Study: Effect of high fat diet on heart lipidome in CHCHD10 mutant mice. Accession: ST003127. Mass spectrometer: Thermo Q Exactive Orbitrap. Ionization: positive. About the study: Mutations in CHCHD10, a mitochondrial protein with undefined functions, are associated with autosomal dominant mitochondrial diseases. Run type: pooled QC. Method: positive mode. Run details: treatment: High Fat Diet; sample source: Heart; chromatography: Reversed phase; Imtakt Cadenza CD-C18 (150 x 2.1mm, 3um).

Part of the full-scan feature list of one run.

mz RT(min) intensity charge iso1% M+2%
453.2997 23.06 2.5e6 - - -
263.1273 23.06 2.4e6 - - -
1142.3667 23.06 2.4e6 1 97 78
612.5575 23.06 2.3e6 - - -
597.5392 23.06 2.1e6 - - -
313.2885 23.06 2.0e6 - - -
732.5795 23.06 1.8e6 - - -
271.2415 23.06 1.6e6 - - -
407.3665 23.06 1.6e6 - - -
731.5746 23.06 1.5e6 - - -
543.4913 23.06 1.5e6 - - -
449.4133 23.06 1.4e6 - - -
475.4293 23.06 9.4e5 - - -
435.3979 23.06 9.1e5 - - -
505.3671 23.06 8.2e5 - - -
359.2210 23.06 8.1e5 - - -
315.3040 23.06 5.8e5 - - -
421.3825 23.06 4.8e5 - - -
763.6013 23.08 8.8e6 1 76 25
599.5538 23.08 6.9e6 1 43 -
442.3028 23.08 5.8e6 - - -
617.4557 23.08 5.1e6 1 53 -
387.2523 23.08 4.9e6 1 26 -
495.3465 23.08 4.6e6 1 25 -
631.4713 23.08 4.1e6 1 62 -
589.4253 23.08 4.0e6 1 41 -
409.3823 23.08 3.9e6 1 35 -
427.2839 23.08 3.8e6 - - -
521.3620 23.08 3.8e6 1 37 -
823.6574 23.08 3.7e6 1 60 -
259.2417 23.08 2.9e6 - - -
319.1900 23.08 2.7e6 1 23 -
781.6113 23.08 2.4e6 1 67 -
273.2571 23.08 2.4e6 - - -
381.3508 23.08 2.3e6 - - -
531.4921 23.08 2.1e6 - - -
367.3354 23.08 2.0e6 - - -
339.3041 23.08 1.9e6 - - -
725.5483 23.08 1.7e6 - - -
423.2881 23.08 1.7e6 - - -
401.2683 23.08 1.0e6 - - -
385.2366 23.08 9.5e5 - - -
711.5342 23.08 8.0e5 - - -
533.5077 23.08 7.8e5 - - -
415.2837 23.08 7.2e5 - - -
383.3664 23.08 7.0e5 - - -
369.3512 23.08 6.3e5 - - -
257.2259 23.08 5.0e5 - - -
853.6808 23.10 8.6e6 - - -
888.7641 23.10 7.5e6 1 64 -
862.7475 23.10 6.5e6 - - -
727.5658 23.10 5.8e6 1 55 -
685.5191 23.10 5.1e6 1 55 -
477.4455 23.10 4.9e6 1 34 -
833.5839 23.10 4.6e6 - - -
611.5550 23.10 3.4e6 - - -
585.5390 23.10 3.2e6 - - -
381.2418 23.10 2.7e6 - - -
643.4715 23.10 2.3e6 - - -
813.7813 23.10 2.1e6 - - -
285.2572 23.10 1.7e6 - - -
345.2057 23.10 1.4e6 - - -
325.2884 23.10 9.2e5 - - -
287.2728 23.10 8.9e5 - - -
551.4089 23.10 7.1e5 - - -
449.3043 23.10 6.2e5 - - -
915.7820 23.12 2.9e6 - - -
355.3351 23.12 1.6e6 - - -
469.3314 23.12 1.5e6 - - -
678.6764 23.12 1.5e6 - - -
371.2212 23.12 1.4e6 - - -
538.3969 23.12 5.5e5 - - -
828.6838 23.15 8.7e6 1 69 29
788.6751 23.15 7.2e6 1 64 -
807.5733 23.15 1.3e6 - - -
938.7785 23.17 2.6e6 1 50 -
873.7528 23.17 1.2e6 - - -
593.5869 23.17 9.8e5 - - -
611.5972 23.17 9.1e5 - - -
663.6276 23.17 8.8e5 - - -
724.6434 23.17 6.7e5 - - -
966.7526 23.19 2.4e6 1 84 -
899.7627 23.19 1.7e6 1 48 -
894.8089 23.19 1.7e6 1 54 -
664.4559 23.19 1.0e6 - - -
1189.7632 23.19 6.2e5 - - -
619.6018 23.19 5.5e5 - - -
604.5376 23.21 7.1e6 1 21 -
890.7226 23.21 4.4e6 1 67 -
815.6945 23.21 3.8e6 - - -
838.6927 23.21 2.9e6 - - -
940.7380 23.21 1.1e6 1 65 -
750.6602 23.21 9.9e5 1 40 -
639.5742 23.21 7.1e5 - - -
618.6178 23.21 6.6e5 - - -
587.5397 23.21 6.6e5 - - -
689.6429 23.21 5.6e5 - - -
1082.8494 23.21 5.0e5 - - -
616.5366 23.21 5.0e5 - - -
992.7691 23.23 8.8e6 1 78 -
864.7061 23.23 6.0e6 1 70 -
630.5534 23.23 2.9e6 1 31 -
940.7948 23.23 2.6e6 - - -
921.8289 23.23 1.6e6 - - -
794.6450 23.23 1.1e6 - - -
1187.7494 23.23 1.1e6 - - -
638.5713 23.23 9.9e5 - - -
383.3303 23.23 9.2e5 - - -
710.6652 23.23 8.2e5 1 52 -
338.3412 23.23 7.4e5 - - -
385.2732 23.23 6.7e5 - - -
947.8436 23.23 5.9e5 - - -
663.5745 23.23 5.2e5 - - -
680.6548 23.23 4.5e5 - - -
1032.8343 23.26 9.0e6 1 68 25
712.6444 23.26 4.2e6 1 50 12
1018.7831 23.26 2.4e6 1 59 -
802.6908 23.26 1.4e6 1 65 -
834.7163 23.26 1.1e6 1 76 -
1000.8891 23.26 9.9e5 1 52 -
680.6911 23.26 7.9e5 - - -
956.8020 23.26 7.8e5 1 61 -
986.8716 23.26 6.2e5 1 66 -
522.5604 23.26 5.8e5 - - -
905.7405 23.26 5.7e5 - - -
341.3046 23.26 5.1e5 - - -
624.5066 23.26 4.5e5 - - -
611.5403 23.26 4.3e5 - - -
642.6021 23.26 4.2e5 - - -
686.5716 23.26 4.1e5 - - -
846.7911 23.26 3.8e5 - - -
838.7480 23.28 3.8e6 1 59 16
878.7223 23.28 1.5e6 1 57 -
997.8678 23.28 1.3e6 1 84 31
776.6751 23.28 1.2e6 1 51 -
724.7161 23.28 1.1e6 1 57 -
860.7328 23.28 1.1e6 1 65 -
834.7531 23.28 1.1e6 1 58 -
982.8188 23.28 7.7e5 1 53 -
1023.8824 23.28 7.4e5 - - -
904.7381 23.28 6.1e5 - - -
885.7877 23.28 5.8e5 - - -
398.4353 23.28 5.7e5 - - -
972.8563 23.28 4.3e5 - - -
794.7212 23.28 4.1e5 - - -
748.5261 23.28 4.0e5 - - -
1070.8500 23.30 3.7e6 1 66 29
941.7984 23.30 1.2e6 - - -
922.8346 23.30 8.1e5 - - -
822.7535 23.30 7.1e5 1 66 -
975.8761 23.30 6.2e5 - - -
808.7376 23.30 5.8e5 1 49 -
392.2873 23.30 4.4e5 - - -
864.7640 23.32 8.2e6 1 61 -
1008.8345 23.32 5.9e6 1 68 -
916.7382 23.32 4.5e6 1 63 -
920.8239 23.32 2.6e6 - - -
870.6959 23.32 2.5e6 1 56 19
806.5690 23.32 2.3e6 - - -
1059.8514 23.32 2.1e6 - - -
782.5696 23.32 1.8e6 1 66 -
856.7249 23.32 1.6e6 - - -
848.7677 23.32 1.3e6 1 66 -
875.7895 23.32 1.2e6 - - -
636.5562 23.32 1.0e6 - - -
808.5814 23.32 8.5e5 1 64 -
828.7063 23.32 7.3e5 1 67 -
734.5692 23.32 7.2e5 - - -
872.7704 23.32 7.2e5 - - -
762.5943 23.32 6.4e5 - - -
961.8613 23.32 5.9e5 - - -
759.6358 23.32 5.1e5 - - -
618.5136 23.32 5.1e5 - - -
838.6321 23.32 4.8e5 - - -
904.8330 23.32 4.6e5 - - -
537.5353 23.32 4.0e5 - - -
837.5210 23.35 5.7e6 1 46 16
1044.7969 23.35 1.1e6 1 96 -
1035.8504 23.35 9.9e5 - - -
765.5782 23.35 9.6e5 - - -
662.9470 23.35 9.5e5 1 52 34
852.7075 23.35 6.4e5 - - -
948.8556 23.35 6.1e5 1 70 38
750.6966 23.35 6.0e5 1 70 -
942.8087 23.37 2.6e6 1 63 -
724.6806 23.37 2.0e6 1 49 -
1046.8530 23.37 1.5e6 1 64 28
802.7637 23.37 8.5e5 1 54 -
726.6589 23.37 8.2e5 1 67 -
551.5031 23.37 5.0e5 - - -
925.8015 23.37 4.6e5 - - -
1038.8472 23.37 3.9e5 - - -
886.7468 23.39 1.1e6 1 51 -
412.4507 23.39 9.6e5 - - -
828.7789 23.39 8.6e5 1 61 -
698.6645 23.39 8.5e5 1 66 -
737.0573 23.39 7.4e5 - - -
996.8379 23.39 4.1e5 - - -
752.6749 23.41 2.0e6 1 53 -
912.7611 23.41 1.5e6 1 70 -
691.6588 23.41 1.0e6 1 46 -
808.6598 23.41 7.7e5 1 76 -
606.5523 23.41 5.9e5 - - -
1084.8656 23.43 6.5e6 1 73 25
665.6431 23.43 1.9e6 1 46 -
952.8313 23.43 1.4e6 - - -
950.8186 23.43 1.2e6 1 60 -
1022.8518 23.43 1.1e6 1 85 -
936.8038 23.43 1.1e6 - - -
967.8126 23.43 9.3e5 - - -
924.8019 23.43 8.2e5 - - -
738.7304 23.43 7.0e5 - - -
896.7121 23.43 6.8e5 1 72 -
632.5281 23.43 6.4e5 1 39 -
847.6779 23.43 5.7e5 1 62 -
708.6852 23.43 5.7e5 - - -
878.7784 23.43 5.1e5 - - -
682.6702 23.43 5.1e5 - - -
992.8250 23.43 4.2e5 1 91 -
1092.8939 23.43 3.9e5 - - -
661.9512 23.43 3.9e5 - - -
781.6483 23.46 6.0e6 1 56 15
778.6909 23.46 3.4e6 1 61 -
1028.8623 23.46 2.0e6 1 86 -
964.8344 23.46 1.7e6 1 63 -
1014.8482 23.46 1.6e6 1 72 -
986.8122 23.46 9.2e5 - - -
647.6322 23.46 9.1e5 - - -
1002.9027 23.46 7.4e5 1 59 -
1000.8316 23.46 7.2e5 1 63 -
965.6984 23.46 6.7e5 - - -
907.7588 23.46 6.7e5 1 54 -
900.7128 23.46 6.5e5 - - -
639.6274 23.46 5.7e5 - - -
877.7271 23.46 4.7e5 - - -
695.0107 23.46 4.7e5 - - -
935.7844 23.46 4.7e5 - - -
680.4794 23.46 4.0e5 - - -
520.5085 23.46 3.8e5 - - -
1020.7994 23.48 4.8e6 1 76 -
949.7250 23.48 1.2e6 1 79 -
1051.9124 23.48 5.9e5 - - -
930.7543 23.48 4.1e5 - - -
988.8871 23.48 4.1e5 - - -
856.7385 23.50 4.6e6 1 67 21
830.7218 23.50 4.5e6 1 56 -
1060.8648 23.50 3.7e6 1 58 23
804.7068 23.50 2.7e6 1 64 -
1010.8496 23.50 2.6e6 1 67 -
984.8351 23.50 1.2e6 1 85 -
1025.8960 23.50 1.2e6 1 65 -
976.8849 23.50 5.8e5 1 85 -
1052.8620 23.50 5.7e5 1 74 -
848.8066 23.50 4.8e5 - - -
822.7891 23.50 4.6e5 - - -
1046.8105 23.53 1.5e6 1 64 -
1052.9153 23.53 6.3e5 - - -
1003.8505 23.53 6.2e5 - - -
1087.8796 23.53 5.6e5 - - -
837.7356 23.53 5.5e5 - - -
866.7783 23.55 3.6e6 1 72 -
906.7520 23.55 2.2e6 - - -
509.3621 23.55 2.2e6 - - -
1036.8648 23.55 1.9e6 1 70 -
767.5975 23.55 1.1e6 - - -
643.4721 23.55 8.9e5 - - -
752.7480 23.55 7.8e5 - - -
481.3309 23.55 7.4e5 - - -
439.2835 23.55 7.0e5 - - -
699.5340 23.55 6.6e5 - - -
631.4707 23.55 5.8e5 - - -
736.0599 23.55 5.0e5 - - -
892.7943 23.57 9.2e6 1 61 19
951.7970 23.57 9.1e6 1 35 -
964.8091 23.57 7.7e6 1 73 31
885.6710 23.57 5.7e6 1 61 24
907.7240 23.57 5.4e6 1 68 23
936.7774 23.57 4.5e6 1 70 26
713.5495 23.57 4.4e6 1 46 -
781.6120 23.57 4.1e6 1 71 23
535.3777 23.57 3.8e6 1 37 -
924.7506 23.57 3.5e6 - - -
671.5026 23.57 3.5e6 1 39 -
603.4398 23.57 3.4e6 1 51 -
467.3151 23.57 3.1e6 1 29 -
645.4870 23.57 2.8e6 1 46 -
659.5020 23.57 2.2e6 1 48 -
441.2994 23.57 2.1e6 1 25 -
399.2524 23.57 2.1e6 - - -
591.4404 23.57 2.0e6 1 45 -
739.5657 23.57 1.9e6 1 63 -
455.3149 23.57 1.6e6 1 43 -
523.3779 23.57 1.6e6 1 42 -
836.7686 23.57 1.2e6 1 56 -
901.6459 23.57 1.2e6 1 68 -
807.6260 23.57 1.2e6 - - -
507.3465 23.57 1.1e6 - - -
331.1898 23.57 1.1e6 - - -
575.4085 23.57 9.8e5 - - -
395.3667 23.57 9.5e5 - - -
327.3041 23.57 9.3e5 - - -
854.7272 23.57 9.3e5 - - -
846.6805 23.57 7.5e5 - - -
685.5184 23.57 7.4e5 - - -
824.7686 23.57 7.4e5 - - -
387.2522 23.57 7.3e5 - - -
463.4287 23.57 7.1e5 - - -
667.6165 23.57 6.7e5 - - -
668.6192 23.57 6.5e5 - - -
477.4448 23.57 6.4e5 - - -
740.6752 23.59 6.4e6 1 60 14
862.7849 23.59 2.4e6 1 75 -
577.4249 23.59 2.3e6 1 47 -
932.7681 23.59 2.2e6 1 68 -
727.5652 23.59 1.8e6 1 39 -
850.7837 23.59 1.7e6 1 67 -
804.7781 23.59 1.4e6 1 63 -
831.6643 23.59 1.1e6 1 63 -
495.4401 23.59 6.9e5 - - -
797.6615 23.59 5.6e5 - - -
1022.8140 23.61 5.5e6 1 73 -
902.8158 23.61 5.5e6 1 71 28
876.8013 23.61 4.3e6 1 61 -
944.8209 23.61 2.8e6 1 81 -
874.7851 23.61 2.4e6 - - -
889.8034 23.61 1.9e6 - - -
830.7945 23.61 1.8e6 1 34 -
823.6777 23.61 1.3e6 1 68 -
547.4717 23.61 1.2e6 - - -
975.7377 23.61 1.2e6 1 62 -
837.6175 23.61 9.2e5 - - -
548.4749 23.61 7.4e5 - - -
549.3934 23.61 6.0e5 - - -
865.5528 23.63 2.9e6 - - -
550.5913 23.63 2.2e6 1 36 -
573.4870 23.63 1.8e6 1 45 -
1054.8770 23.63 1.5e6 1 60 -
532.4108 23.63 1.1e6 - - -
929.8349 23.65 5.4e6 - - -
915.8195 23.65 3.5e6 - - -
849.6939 23.65 2.8e6 1 45 -
899.7072 23.65 1.4e6 - - -
914.7781 23.65 1.2e6 1 90 -
516.5133 23.65 9.5e5 - - -
889.7665 23.65 8.7e5 - - -
940.8323 23.68 7.4e6 - - -
938.8167 23.68 5.3e6 - - -
952.8291 23.68 5.3e6 1 82 -
879.7428 23.68 3.3e6 - - -
917.6987 23.68 3.1e6 1 50 -
1048.8303 23.68 1.8e6 1 67 -
983.8736 23.68 1.4e6 - - -
871.8446 23.68 1.3e6 - - -
827.7094 23.68 1.2e6 - - -
951.7400 23.70 5.0e6 1 53 -
875.7083 23.70 4.7e6 1 61 -
853.7286 23.70 1.9e6 - - -
1004.8627 23.72 7.8e6 1 78 -
1030.8785 23.72 6.8e6 1 81 -
990.8480 23.72 5.6e6 1 69 -
1016.8625 23.72 5.0e6 1 82 -
925.7240 23.72 4.9e6 1 67 -
780.7069 23.72 4.9e6 1 48 -
754.6910 23.72 2.6e6 1 50 -
926.8164 23.72 2.5e6 1 64 -
1056.8934 23.72 2.4e6 - - -
988.8297 23.72 2.1e6 1 50 -
967.7147 23.72 1.6e6 1 60 -
409.3823 23.72 1.5e6 - - -
1003.8497 23.72 1.2e6 - - -
662.5718 23.72 9.7e5 - - -
769.5568 23.72 9.4e5 - - -
892.6873 23.72 9.2e5 - - -
891.6834 23.72 8.8e5 - - -
794.5673 23.72 8.4e5 - - -
930.7546 23.72 7.9e5 - - -
874.7646 23.74 3.0e6 - - -
962.8147 23.74 2.4e6 - - -
941.6995 23.74 1.6e6 1 65 -
1034.8482 23.74 9.3e5 - - -
984.7986 23.74 8.2e5 - - -
806.7221 23.77 8.8e6 1 48 -
426.4663 23.77 2.5e6 - - -
977.7568 23.77 1.7e6 - - -
706.6489 23.79 2.2e6 - - -
1057.8972 23.79 1.5e6 - - -
787.6040 23.79 1.1e6 - - -
776.5576 23.79 1.0e6 - - -
1038.8800 23.79 1.0e6 - - -
987.8145 23.79 9.4e5 - - -
632.5277 23.79 5.6e5 - - -
1024.8303 23.81 6.6e6 1 70 -
1018.8780 23.81 6.1e6 1 82 -
964.8309 23.81 4.0e6 - - -
969.7282 23.81 1.4e6 - - -
388.3416 23.81 1.0e6 - - -
1012.8641 23.81 1.0e6 - - -
953.7538 23.83 7.2e6 1 49 23
908.7685 23.83 6.8e6 1 52 -
934.7850 23.83 5.2e6 1 80 -
